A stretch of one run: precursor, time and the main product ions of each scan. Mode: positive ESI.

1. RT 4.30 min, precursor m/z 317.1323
151.0331, 1.000

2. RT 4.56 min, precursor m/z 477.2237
232.1343, 1.000

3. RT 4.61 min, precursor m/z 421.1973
232.1343, 1.000

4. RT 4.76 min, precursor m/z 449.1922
159.0448, 0.425
215.1074, 0.834
232.1339, 1.000
412.1375, 0.858
447.2927, 0.452

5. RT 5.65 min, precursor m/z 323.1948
186.1872, 0.272
224.1336, 0.960
250.1489, 0.892
266.1435, 0.285
277.1598, 0.211
295.1703, 1.000
301.1870, 0.696

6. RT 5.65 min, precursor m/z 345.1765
224.1336, 1.000
250.1489, 0.929
266.1435, 0.297
301.1870, 0.725

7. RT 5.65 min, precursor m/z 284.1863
186.1872, 0.283
224.1336, 1.000
277.1598, 0.220

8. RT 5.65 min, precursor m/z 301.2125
186.1872, 0.272
224.1336, 0.960
277.1598, 0.211
295.1703, 1.000

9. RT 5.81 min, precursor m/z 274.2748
274.2751, 1.000

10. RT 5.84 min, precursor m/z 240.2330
240.2331, 1.000

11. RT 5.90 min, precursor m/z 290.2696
242.2492, 1.000

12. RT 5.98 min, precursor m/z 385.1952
151.0331, 1.000

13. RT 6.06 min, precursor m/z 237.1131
209.1188, 1.000

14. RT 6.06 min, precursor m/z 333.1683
209.1188, 1.000

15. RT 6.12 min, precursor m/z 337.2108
293.2085, 0.067
309.1858, 0.688
320.1839, 0.108
327.1594, 0.042
337.2112, 1.000

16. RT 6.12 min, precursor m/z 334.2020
222.1733, 0.215
238.1487, 1.000
264.1647, 0.377
280.1593, 0.154
291.1753, 0.277
293.2085, 0.240
309.1858, 0.866

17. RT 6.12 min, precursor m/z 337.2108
200.2013, 0.228
222.1733, 0.079
238.1487, 0.669
250.1490, 0.097
264.1648, 0.496
280.1593, 0.146
291.1753, 0.164
309.1858, 1.000
315.2032, 0.586

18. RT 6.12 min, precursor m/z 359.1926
222.1733, 0.135
250.1490, 0.165
264.1648, 0.845
275.1974, 0.107
280.1593, 0.250
293.2085, 0.308
315.2032, 1.000
341.1836, 0.177
353.1731, 0.135

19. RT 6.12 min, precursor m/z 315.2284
200.2013, 0.228
222.1733, 0.079
238.1487, 0.669
250.1490, 0.097
264.1648, 0.496
280.1593, 0.146
291.1753, 0.164
309.1858, 1.000

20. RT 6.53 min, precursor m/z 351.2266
214.2175, 0.868
252.1642, 0.779
278.1804, 0.793
323.2014, 1.000
329.2180, 0.658

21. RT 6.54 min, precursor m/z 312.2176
214.2175, 1.000
252.1642, 0.897
278.1804, 0.914
291.2710, 0.360

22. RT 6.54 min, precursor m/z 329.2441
214.2175, 0.868
252.1642, 0.779
278.1804, 0.793
291.2710, 0.312
323.2014, 1.000

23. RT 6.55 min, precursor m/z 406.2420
206.0860, 0.280
252.1644, 0.159
270.1023, 1.000
271.1507, 0.147
323.2010, 0.237

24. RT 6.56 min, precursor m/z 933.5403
186.1500, 0.166
314.1976, 0.197
399.2858, 0.267
445.2924, 0.131
467.2707, 0.113
483.2409, 0.323
489.2567, 1.000
911.5474, 0.418
927.5234, 0.515
933.5361, 0.136

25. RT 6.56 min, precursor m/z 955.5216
399.2858, 0.267
427.2825, 0.053
445.2924, 0.131
489.2567, 1.000
729.3556, 0.066
911.5474, 0.418
933.5361, 0.136
943.4975, 0.095
949.5079, 0.212
955.5238, 0.701

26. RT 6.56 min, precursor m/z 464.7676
156.0342, 0.842
206.0860, 0.280
225.1454, 0.148
242.1075, 0.938
252.0922, 0.371
270.1023, 1.000
271.1507, 0.147
323.2010, 0.237
353.2036, 0.120

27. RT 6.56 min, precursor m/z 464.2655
156.0342, 0.842
206.0860, 0.280
225.1454, 0.148
242.1075, 0.938
252.0922, 0.371
270.1023, 1.000
271.1507, 0.147
323.2010, 0.237
353.2036, 0.120

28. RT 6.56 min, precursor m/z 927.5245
186.1500, 0.031
314.1976, 0.037
354.1903, 0.049
399.2858, 0.051
467.2742, 1.000
483.2409, 0.061
489.2567, 0.189
911.5474, 0.079
927.5234, 0.097

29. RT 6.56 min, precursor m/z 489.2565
72.0809, 0.044
186.1500, 0.098
254.1375, 0.188
276.1196, 0.042
354.1903, 1.000
467.2742, 0.294

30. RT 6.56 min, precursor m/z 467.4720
72.0809, 0.044
186.1500, 0.098
254.1375, 0.188
276.1196, 0.042
354.1903, 1.000

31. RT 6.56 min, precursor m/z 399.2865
72.0809, 0.044
186.1500, 0.098
254.1375, 0.188
276.1196, 0.042
354.1903, 1.000

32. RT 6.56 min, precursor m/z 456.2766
156.0342, 0.842
206.0860, 0.280
225.1454, 0.148
242.1075, 0.938
252.0922, 0.371
252.1644, 0.159
270.1023, 1.000
271.1507, 0.147
323.2010, 0.237
353.2036, 0.120

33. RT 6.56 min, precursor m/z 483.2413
254.1375, 0.188
276.1196, 0.042
354.1903, 1.000
467.2742, 0.294

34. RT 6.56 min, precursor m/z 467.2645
72.0809, 0.044
186.1500, 0.098
254.1375, 0.188
276.1196, 0.042
354.1903, 1.000

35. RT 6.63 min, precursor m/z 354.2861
277.2533, 1.000

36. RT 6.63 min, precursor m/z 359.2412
277.2533, 0.271
359.2416, 1.000

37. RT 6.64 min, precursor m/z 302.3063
268.2644, 1.000
302.3059, 0.154

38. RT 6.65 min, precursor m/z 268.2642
268.2644, 1.000

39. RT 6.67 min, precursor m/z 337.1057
277.2533, 1.000

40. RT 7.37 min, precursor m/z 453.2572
151.0326, 1.000

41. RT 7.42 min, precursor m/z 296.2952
281.2963, 1.000

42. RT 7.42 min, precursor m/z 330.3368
296.2955, 1.000
330.3376, 0.093

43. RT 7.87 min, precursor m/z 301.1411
301.1412, 1.000

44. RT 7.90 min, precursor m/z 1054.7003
828.5279, 0.018
923.6079, 0.097
937.6234, 0.033
1033.7009, 0.042
1054.7002, 1.000

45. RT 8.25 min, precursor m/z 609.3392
177.1277, 0.006
609.3397, 1.000

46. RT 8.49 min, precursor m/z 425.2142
365.1928, 0.818
425.2148, 1.000

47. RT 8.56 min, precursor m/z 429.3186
385.2911, 0.491
429.3183, 1.000

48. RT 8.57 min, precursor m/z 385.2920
385.2911, 1.000

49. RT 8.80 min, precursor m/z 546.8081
359.2389, 0.889
387.2491, 1.000
393.7588, 0.365
431.7445, 0.726
483.2108, 0.687
488.2875, 0.379
488.7854, 0.517
510.2630, 0.438
536.2803, 0.893

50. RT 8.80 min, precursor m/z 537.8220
359.2389, 0.889
387.2491, 1.000
393.7588, 0.365
431.7445, 0.726
483.2108, 0.687
488.2875, 0.379
488.7854, 0.517
518.2670, 0.355
536.2803, 0.893

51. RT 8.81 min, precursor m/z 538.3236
359.2389, 0.889
387.2491, 1.000
393.7588, 0.365
431.7445, 0.726
483.2108, 0.687
488.2875, 0.379
488.7854, 0.517
518.2670, 0.355
536.2803, 0.893

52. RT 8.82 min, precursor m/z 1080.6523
671.4334, 0.328
709.5101, 0.045
937.6219, 0.031
1018.6799, 0.087
1036.6902, 0.640
1058.6721, 1.000

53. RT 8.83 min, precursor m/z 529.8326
359.2389, 0.973
386.7475, 0.889
393.7561, 0.420
431.7445, 0.794
483.2108, 0.752
488.2877, 1.000
510.2621, 0.475
518.2670, 0.389

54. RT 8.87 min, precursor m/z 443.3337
399.3081, 0.275
443.3342, 1.000

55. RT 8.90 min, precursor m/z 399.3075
399.3081, 1.000

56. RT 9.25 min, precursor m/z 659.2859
637.3040, 0.125
659.2870, 1.000

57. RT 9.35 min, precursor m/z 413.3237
149.0239, 0.202
200.9537, 0.137
413.3231, 1.000

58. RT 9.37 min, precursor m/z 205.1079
184.8897, 1.000

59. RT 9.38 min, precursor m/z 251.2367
184.8897, 1.000

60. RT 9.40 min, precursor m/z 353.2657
233.1538, 0.009
295.1942, 0.032
301.2118, 0.009
307.3099, 0.007
309.3245, 0.008
313.2740, 0.014
337.2296, 0.014
353.2657, 1.000

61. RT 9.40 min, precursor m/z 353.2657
324.3249, 1.000

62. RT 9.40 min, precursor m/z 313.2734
295.1942, 1.000

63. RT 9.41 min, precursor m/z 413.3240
226.9525, 0.392
295.1942, 1.000
324.3249, 0.359
399.3021, 0.087

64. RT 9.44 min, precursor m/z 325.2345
252.8776, 1.000

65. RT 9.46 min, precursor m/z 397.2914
158.9642, 1.000
252.8776, 0.503
283.2625, 0.703
320.8637, 0.504
397.2930, 0.772

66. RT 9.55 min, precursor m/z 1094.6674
610.4406, 0.030
685.4441, 0.263
937.6217, 0.043
1032.6940, 0.072
1050.7045, 0.488
1072.6864, 1.000
1094.6674, 0.190

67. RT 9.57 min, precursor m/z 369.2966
252.8765, 1.000
369.2992, 0.511

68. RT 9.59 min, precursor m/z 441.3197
336.9265, 0.252
368.4255, 1.000
378.9121, 0.134

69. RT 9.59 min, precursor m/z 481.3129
336.9265, 0.252
368.4255, 1.000
378.9121, 0.134
471.3441, 0.163

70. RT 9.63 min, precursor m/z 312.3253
312.2930, 0.027
312.3257, 1.000

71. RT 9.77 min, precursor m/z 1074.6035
667.4375, 0.042
685.4393, 0.327
923.6094, 0.035
1004.6657, 0.069
1022.6743, 0.395
1044.6559, 1.000
1066.6392, 0.200
1074.6047, 0.247

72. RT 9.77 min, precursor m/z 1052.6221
671.4331, 0.613
685.4393, 0.223
909.5907, 0.038
990.6473, 0.068
1004.6657, 0.047
1008.6575, 0.359
1022.6743, 0.269
1030.6396, 1.000
1044.6559, 0.681
1052.6213, 0.194

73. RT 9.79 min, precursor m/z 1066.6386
671.4331, 0.613
685.4393, 0.223
990.6473, 0.068
1004.6657, 0.047
1008.6575, 0.359
1022.6743, 0.269
1030.6396, 1.000
1044.6559, 0.681
1052.6213, 0.194
1066.6392, 0.136

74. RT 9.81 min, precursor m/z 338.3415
226.9513, 1.000
252.8774, 0.563
284.2980, 0.261

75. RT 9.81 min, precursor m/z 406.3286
226.9513, 1.000
252.8774, 0.563
265.9637, 0.314
284.2980, 0.261
340.3570, 0.317
360.3287, 0.259
378.9150, 0.181

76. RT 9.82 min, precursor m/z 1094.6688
1032.6464, 0.034
1050.7050, 0.434
1064.7209, 0.212
1072.6873, 1.000
1086.7030, 0.500

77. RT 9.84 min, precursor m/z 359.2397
184.8895, 1.000
252.8773, 0.834

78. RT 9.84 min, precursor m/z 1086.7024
1032.6464, 0.034
1050.7050, 0.434
1064.7209, 0.212
1072.6873, 1.000
1086.7030, 0.500

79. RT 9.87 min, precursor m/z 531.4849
274.2785, 0.083
282.2792, 1.000
301.2118, 0.898
302.2152, 0.113
369.1986, 0.183
411.1868, 0.186
427.1557, 0.055
429.2952, 0.151
438.1908, 0.123
513.3883, 0.061

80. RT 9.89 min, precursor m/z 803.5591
406.3289, 0.037
438.1909, 0.065
663.4552, 1.000

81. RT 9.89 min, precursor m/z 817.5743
406.3289, 1.000
547.1624, 0.508
573.5312, 0.498
641.1501, 0.492
668.4351, 0.581
677.4949, 0.676
733.4906, 0.606
747.5241, 0.686
789.5259, 0.774
802.7037, 0.509

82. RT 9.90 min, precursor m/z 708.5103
301.2118, 0.060
437.1868, 0.045
495.2657, 0.705
551.3283, 0.472
607.3910, 0.313
613.5636, 0.046
647.4208, 0.049
659.5691, 0.043
663.4552, 0.155
685.4361, 1.000

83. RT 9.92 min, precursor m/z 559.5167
253.2650, 0.015
254.2484, 0.128
283.2640, 0.027
308.2948, 0.017
311.2929, 0.013
327.0782, 0.023
438.1909, 0.019
512.5033, 0.164
531.4854, 0.291
559.5171, 1.000

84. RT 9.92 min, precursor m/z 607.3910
308.2948, 0.298
327.0782, 0.413
383.1403, 1.000
387.2481, 0.246
497.2731, 0.505
522.5967, 0.796
550.6277, 0.481
559.5103, 0.363
560.5169, 0.258
585.5317, 0.764

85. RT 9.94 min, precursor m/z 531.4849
233.1532, 0.226
256.2307, 0.176
281.0503, 0.307
282.3066, 0.266
311.3152, 1.000
355.0704, 0.371
429.2913, 0.392
452.2807, 0.245
513.3330, 0.171
527.4017, 0.400

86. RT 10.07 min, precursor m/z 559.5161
282.2794, 0.160
383.1415, 0.148
471.3433, 0.031
485.3617, 0.032
494.5657, 0.029
513.3877, 0.019
527.4056, 0.027
531.4856, 0.186
545.3429, 0.045
559.5168, 1.000

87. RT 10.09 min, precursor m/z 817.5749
141.1135, 0.545
281.0510, 0.421
531.4857, 0.374
665.4602, 0.291
700.4741, 0.397
702.4181, 1.000
747.5269, 0.334
769.4950, 0.249
787.6736, 0.273
796.4938, 0.198

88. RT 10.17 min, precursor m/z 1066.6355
671.4328, 0.147
685.4402, 0.177
1004.6624, 0.078
1018.6789, 0.069
1022.6736, 0.221
1023.6773, 0.136
1036.6891, 0.343
1044.6553, 1.000
1058.6707, 0.748
1066.6371, 0.182

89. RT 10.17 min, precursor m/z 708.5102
551.3275, 1.000
552.3298, 0.358
607.3907, 0.850
659.5713, 0.069
663.4536, 0.162
664.4563, 0.052
687.4474, 0.062

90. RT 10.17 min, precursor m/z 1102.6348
1018.6789, 0.092
1036.6891, 0.459
1058.6707, 1.000
1080.6522, 0.189
1088.6193, 0.180
1102.6354, 0.125

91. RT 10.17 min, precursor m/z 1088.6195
1018.6789, 0.092
1036.6891, 0.459
1044.6545, 0.077
1058.6707, 1.000
1080.6522, 0.189
1088.6193, 0.180

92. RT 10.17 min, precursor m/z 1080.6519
685.4402, 0.177
1004.6624, 0.078
1018.6789, 0.069
1022.6736, 0.221
1023.6773, 0.136
1024.6798, 0.057
1036.6891, 0.343
1044.6553, 1.000
1058.6707, 0.748
1080.6522, 0.141

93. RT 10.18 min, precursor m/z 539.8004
359.2393, 1.000
483.2152, 0.863
511.2034, 0.542

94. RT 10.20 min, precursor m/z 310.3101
310.3103, 1.000

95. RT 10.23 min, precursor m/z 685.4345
496.2685, 0.401
550.6280, 0.035
551.3170, 0.019
659.5672, 0.034
677.4832, 0.013
685.4407, 1.000

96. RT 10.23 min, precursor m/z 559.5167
310.3091, 0.135
475.2864, 0.015
499.3717, 0.018
555.4112, 0.015
559.5163, 1.000

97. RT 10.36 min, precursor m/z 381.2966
323.2255, 1.000

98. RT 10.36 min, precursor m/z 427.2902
323.2255, 1.000

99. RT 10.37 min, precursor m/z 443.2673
323.2255, 1.000

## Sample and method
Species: Bacillus
Acquired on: Waters Vion IMS QTof
Preparation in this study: Broth supernatant extracted with ethyl acetate, dried, resuspended in 1:1 acetonitrile:water with 1% formic acid, diluted in methanol, filtered. UPLC BEH C18 reversed phase, low pH, Vion IMS QTof.
Sample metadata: extract: ethyl acetate; strain: Bacillus phylogenetic group B2; material: fermentation broth supernatant; chromatography: Reversed phase; ACQUITY UPLC BEH C18 (50 x 2.1mm,1.7um)
Data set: Metabolomics and Molecular Networking-Guided Screening of Bacillus-Derived Bioactive Compounds Against a Highly Lethal Vibrio Species
